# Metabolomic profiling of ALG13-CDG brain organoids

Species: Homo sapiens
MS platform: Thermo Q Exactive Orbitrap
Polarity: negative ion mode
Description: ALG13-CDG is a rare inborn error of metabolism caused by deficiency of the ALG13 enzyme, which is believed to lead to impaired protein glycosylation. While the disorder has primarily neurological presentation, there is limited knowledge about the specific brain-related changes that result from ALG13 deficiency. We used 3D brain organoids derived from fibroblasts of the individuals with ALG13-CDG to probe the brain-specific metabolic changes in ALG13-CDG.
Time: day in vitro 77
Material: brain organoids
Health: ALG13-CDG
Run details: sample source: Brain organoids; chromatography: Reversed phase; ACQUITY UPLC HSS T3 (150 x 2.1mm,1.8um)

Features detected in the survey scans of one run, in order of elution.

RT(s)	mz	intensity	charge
1552	357.239	1.6e6	-
1554	155.002	1.5e6	-
1554	415.318	6.8e5	-
1554	359.254	2.7e6	1
1554	252.197	1.8e6	1
1554	171.122	9.9e5	-
1554	526.387	6.0e5	-
1554	155.108	5.5e5	-
1555	102.056	2.8e6	-
1555	251.213	2.5e6	1
1555	298.275	1.3e6	1
1555	354.191	1.4e6	1
1555	325.202	1.2e6	1
1556	308.186	1.3e6	-
1556	252.160	1.1e6	-
1556	264.197	3.5e6	1
1557	239.060	2.0e6	-
1558	310.202	1.2e7	1
1558	329.244	3.6e6	1
1558	439.354	6.4e5	-
1559	228.160	7.2e6	1
1559	192.139	4.4e6	1
1559	155.072	1.2e6	-
1559	240.197	6.4e5	-
1559	267.208	8.5e5	-
1559	327.265	7.0e5	-
1559	186.150	6.4e5	-
1560	313.213	1.1e6	-
1560	293.223	6.1e5	-
1561	335.233	1.2e6	-
1562	316.212	1.4e6	1
1562	281.223	4.3e6	1
1562	73.030	3.1e6	-
1563	130.944	1.8e7	-
1563	208.134	6.7e6	1
1563	561.403	8.1e5	1
1563	334.249	7.4e6	1
1563	292.192	3.2e6	1
1563	401.338	1.1e6	1
1563	384.239	6.0e5	-
1563	241.145	5.6e5	-
1564	269.139	8.7e5	-
1566	299.186	1.2e6	-
1566	181.124	1.0e6	-
1566	243.160	9.8e5	-
1567	322.202	9.9e5	-
1567	372.202	7.1e5	-
1567	354.228	6.9e6	1
1567	250.181	1.2e6	-
1567	223.083	8.3e5	-
1568	116.929	9.2e6	-
1568	224.171	5.6e5	-
1569	279.127	2.4e6	1
1570	241.156	1.2e6	-
1570	187.134	9.9e5	-
1571	283.104	2.9e6	1
1571	329.216	8.4e5	-
1571	366.247	6.2e5	-
1571	368.316	9.2e5	-
1571	393.348	8.0e5	1
1573	365.244	2.8e6	-
1573	345.275	1.9e6	-
1573	303.228	6.3e5	-
1574	395.255	8.3e5	-
1574	355.223	8.9e5	-
1575	140.108	2.5e6	-
1575	194.155	1.0e6	-
1575	224.075	7.7e5	-
1575	509.397	5.9e5	-
1576	326.233	1.4e7	1
1576	242.176	7.0e6	-
1576	266.212	6.0e6	1
1576	256.192	2.4e6	1
1576	302.189	7.4e5	-
1577	142.124	5.5e6	1
1577	383.255	5.1e6	1
1577	323.233	3.1e6	1
1577	279.208	1.7e6	1
1577	296.132	1.2e6	-
1577	318.228	8.8e5	-
1577	493.365	6.1e5	-
1577	282.207	1.4e7	1
1577	416.022	2.7e6	1
1577	309.218	1.4e6	1
1577	324.178	9.7e5	-
1578	73.030	3.0e6	-
1578	250.145	1.5e6	-
1578	223.145	9.0e5	-
1578	100.077	8.5e5	-
1578	315.192	8.9e5	-
1579	220.147	1.2e6	-
1580	236.105	3.0e6	1
1580	221.155	2.2e6	1
1580	520.329	7.8e5	1
1580	286.202	1.7e6	1
1580	326.197	1.7e6	-
1580	264.160	8.1e5	-
1580	375.178	7.5e5	-
1581	254.176	4.4e6	1
1581	372.239	1.7e6	1
1582	239.165	8.5e5	-
1583	315.228	9.6e5	-
1583	174.114	6.2e5	-
1583	169.012	5.5e5	-
1584	309.170	1.5e6	1
1584	130.944	1.8e7	-
1584	363.228	9.2e5	-
1585	312.290	8.8e6	1
1586	283.239	4.5e6	1
1586	369.239	3.3e6	1
1586	319.215	1.4e6	1
1586	281.143	5.0e6	1
1588	240.197	6.7e5	-
1588	239.129	3.4e6	1
1588	395.328	1.4e6	1
1588	262.181	1.3e6	-
1588	427.282	7.4e5	-
1589	195.139	6.6e5	-
1590	566.455	7.4e5	1
1590	198.114	9.0e5	-
1591	339.301	7.6e6	1
1591	375.278	1.4e6	1
1591	385.307	1.3e6	1
1591	412.270	6.4e5	-
1592	278.176	2.8e6	1
1592	401.338	1.4e6	1
1592	238.218	7.3e5	-
1593	227.177	3.7e6	1
1593	183.187	3.0e6	-
1593	181.171	7.3e5	-
1594	329.208	1.5e6	-
1594	342.228	1.6e7	1
1594	269.187	9.1e6	1
1594	199.145	8.9e6	1
1594	340.212	6.5e6	1
1594	344.243	6.3e6	1
1594	216.161	2.3e6	-
1594	236.129	1.7e6	1
1594	154.088	1.5e6	-
1594	496.340	1.2e6	1
1594	234.150	1.2e6	-
1594	318.184	1.2e6	1
1594	509.361	1.1e6	-
1594	370.223	9.2e5	-
1594	279.127	7.4e5	-
1594	305.163	7.2e5	-
1594	316.168	6.8e5	-
1596	356.244	8.6e5	-
1597	279.136	6.0e5	-
1597	241.192	6.0e5	-
1597	294.171	2.0e6	-
1597	325.202	1.9e6	1
1597	256.228	1.1e6	-
1597	576.422	8.9e5	-
1598	702.517	2.1e6	1
1598	316.249	2.0e6	1
1598	276.160	9.7e6	1
1599	436.282	7.1e5	-
1600	697.539	3.1e6	1
1600	575.419	2.8e6	-
1600	320.223	1.1e6	1
1600	480.218	9.2e5	1
1600	629.465	6.9e5	-
1601	259.137	1.8e6	1
1601	319.202	6.3e5	-
1601	393.275	5.7e5	-
1604	312.290	1.4e7	-
1604	266.212	1.1e7	1
1604	73.030	3.3e6	-
1604	300.218	2.5e6	1
1604	140.108	2.3e6	-
1604	373.270	1.3e6	-
1604	384.242	1.2e6	1
1604	302.189	9.6e5	-
1604	306.171	8.3e5	-
1604	236.166	7.5e5	-
1604	347.233	6.9e5	-
1604	493.365	6.3e5	-
1604	282.199	5.8e5	-
1605	326.233	1.3e7	1
1605	508.377	6.5e5	-
1606	327.229	1.6e6	1
1606	587.308	6.6e5	-
1607	281.223	1.4e7	1
1607	306.207	8.2e6	1
1607	128.108	3.1e6	-
1607	256.192	3.0e6	1
1607	313.294	2.7e6	-
1607	317.200	1.5e6	1
1607	212.166	8.7e6	1
1607	380.244	6.4e5	-
1608	356.207	2.0e6	-
1608	169.048	1.1e6	-
1608	342.301	4.7e6	1
1609	358.223	2.7e6	1
1610	374.218	1.0e6	1
1611	313.213	4.0e6	1
1611	257.187	7.8e5	-
1612	200.166	1.0e6	-
1612	423.323	7.1e5	-
